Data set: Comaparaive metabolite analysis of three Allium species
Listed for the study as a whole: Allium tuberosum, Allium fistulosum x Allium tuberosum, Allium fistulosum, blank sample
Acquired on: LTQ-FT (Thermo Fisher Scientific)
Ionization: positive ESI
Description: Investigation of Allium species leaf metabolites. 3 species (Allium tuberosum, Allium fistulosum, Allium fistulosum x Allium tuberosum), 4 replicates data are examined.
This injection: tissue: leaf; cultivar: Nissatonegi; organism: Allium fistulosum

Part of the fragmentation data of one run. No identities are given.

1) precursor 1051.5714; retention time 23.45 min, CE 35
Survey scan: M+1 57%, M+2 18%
935.015	100
1033.777	82

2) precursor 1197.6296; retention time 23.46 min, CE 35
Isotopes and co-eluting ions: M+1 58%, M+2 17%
369.260	45
1004.666	100
1153.194	61

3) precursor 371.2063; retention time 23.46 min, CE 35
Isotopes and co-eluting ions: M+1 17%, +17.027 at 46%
133.134	10
191.051	20
209.089	25
296.957	6
325.064	8
326.938	6
339.073	12
352.965	54
355.066	100
356.083	6

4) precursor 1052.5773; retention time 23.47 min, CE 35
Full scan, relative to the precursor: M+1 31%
695.824	100
872.183	41
906.948	45
980.449	20
1034.614	50

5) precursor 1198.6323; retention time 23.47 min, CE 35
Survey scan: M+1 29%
639.979	32
693.543	39
743.211	100
931.058	100
951.010	33
1036.270	43
1078.237	38
1098.698	53
1106.821	93
1160.116	42

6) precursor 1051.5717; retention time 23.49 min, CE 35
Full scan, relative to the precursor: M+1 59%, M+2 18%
597.237	62
709.301	45
849.256	16
864.811	85
865.510	100
883.172	26
905.513	13
909.914	92
1025.262	41
1033.349	64

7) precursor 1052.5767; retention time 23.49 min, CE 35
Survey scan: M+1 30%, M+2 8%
527.553	32
674.449	21
693.527	28
905.223	21
917.884	29
952.637	39
970.891	100
1008.213	37
1013.271	27
1034.229	56

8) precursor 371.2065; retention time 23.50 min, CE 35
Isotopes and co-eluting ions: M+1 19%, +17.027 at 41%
191.076	8
209.164	11
338.940	12
353.077	42
355.022	100

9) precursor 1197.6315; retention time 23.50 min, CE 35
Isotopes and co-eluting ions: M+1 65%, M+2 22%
737.083	27
746.443	56
959.147	16
972.541	10
1161.863	100

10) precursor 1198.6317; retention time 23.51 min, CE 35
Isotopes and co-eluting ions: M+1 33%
710.976	37
826.631	35
873.544	44
911.885	33
1018.507	87
1036.177	100
1112.669	64

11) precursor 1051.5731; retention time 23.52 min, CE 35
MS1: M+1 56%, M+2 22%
543.147	42
578.874	12
588.799	44
742.806	34
970.740	22
1006.812	17
1028.926	100
1034.507	50

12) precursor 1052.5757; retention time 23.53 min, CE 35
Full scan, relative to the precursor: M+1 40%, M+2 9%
399.322	19
435.057	21
561.081	18
690.877	100
829.249	23
840.774	22
871.883	30
890.321	22
936.384	28
1025.343	32

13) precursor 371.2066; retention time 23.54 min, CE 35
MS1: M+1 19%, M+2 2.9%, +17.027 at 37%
133.113	13
208.991	33
267.201	6
324.948	8
338.920	8
353.035	59
354.079	6
355.117	100

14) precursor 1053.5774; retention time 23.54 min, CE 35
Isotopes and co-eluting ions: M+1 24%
488.395	57
576.822	29
619.036	100
765.735	47
770.163	18
845.355	23
993.716	48

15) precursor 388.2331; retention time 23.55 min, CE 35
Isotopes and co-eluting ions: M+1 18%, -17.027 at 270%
339.952	9
341.020	9
351.926	61
353.938	4
354.980	66
356.920	41
369.812	53
372.763	100

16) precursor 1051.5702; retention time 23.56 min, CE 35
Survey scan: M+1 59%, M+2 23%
457.059	35
529.140	8
788.366	57
976.896	12
1014.200	100
1029.980	48

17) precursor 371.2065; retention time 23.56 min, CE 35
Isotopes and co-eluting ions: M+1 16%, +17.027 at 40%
191.143	13
208.957	14
325.014	6
339.074	10
353.055	39
355.059	100
356.196	4

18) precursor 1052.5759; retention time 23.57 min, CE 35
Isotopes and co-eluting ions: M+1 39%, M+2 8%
338.905	13
418.275	14
837.611	39
848.712	33
954.469	43
1004.728	30
1015.468	100
1032.138	98

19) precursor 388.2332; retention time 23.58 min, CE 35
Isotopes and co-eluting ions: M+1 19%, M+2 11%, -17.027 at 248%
339.964	13
341.093	14
352.055	82
354.043	5
354.987	81
356.864	53
369.227	15
369.869	54
372.150	17
372.965	100

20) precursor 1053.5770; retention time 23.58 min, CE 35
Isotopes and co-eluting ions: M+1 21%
367.321	17
596.415	21
679.200	7
789.158	100
815.246	13
837.081	12
849.347	12
891.162	27
909.103	25
939.793	38

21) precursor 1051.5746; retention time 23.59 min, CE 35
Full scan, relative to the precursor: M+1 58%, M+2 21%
580.063	54
638.827	34
700.411	67
889.491	59
907.900	100
1005.865	61
1030.908	16

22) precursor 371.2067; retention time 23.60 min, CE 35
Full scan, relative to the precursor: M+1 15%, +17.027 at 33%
208.847	9
311.165	8
324.976	12
338.920	11
343.350	5
353.037	80
354.194	10
355.041	100

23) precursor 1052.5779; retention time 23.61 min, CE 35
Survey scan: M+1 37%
405.057	26
431.431	39
603.652	100
663.053	27
727.904	40
854.849	45
858.708	33
908.299	60
956.055	81
1032.029	28

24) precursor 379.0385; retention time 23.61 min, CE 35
309.986	34
310.960	100

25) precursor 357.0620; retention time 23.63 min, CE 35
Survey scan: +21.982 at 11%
325.115	10
339.082	100
341.029	14

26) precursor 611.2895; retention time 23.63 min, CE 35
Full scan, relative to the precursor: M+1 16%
195.084	14
366.231	12
397.230	43
398.243	99
399.247	17
437.142	15
448.183	43
449.225	100
450.213	16
578.307	30

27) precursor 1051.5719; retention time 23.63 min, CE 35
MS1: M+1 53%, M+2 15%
435.223	100
497.508	31
708.537	21
794.425	30
848.483	21
941.172	31
1001.408	47
1005.335	22
1019.204	42
1036.123	98

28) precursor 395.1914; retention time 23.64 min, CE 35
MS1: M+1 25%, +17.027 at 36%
311.056	14
336.991	15
339.028	15
340.025	10
365.271	52
374.306	12
378.852	60
379.902	100
380.905	53
390.969	11

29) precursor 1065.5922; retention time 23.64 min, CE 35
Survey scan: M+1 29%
758.981	56
779.556	40
863.628	40
885.254	39
949.853	39
972.455	79
977.965	64
1002.741	66
1016.743	78
1050.448	100

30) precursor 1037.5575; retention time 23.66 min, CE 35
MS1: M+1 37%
481.189	71
639.574	36
840.259	100
843.188	64
877.798	30
911.543	88
922.298	83
949.605	33
992.209	34
999.415	44
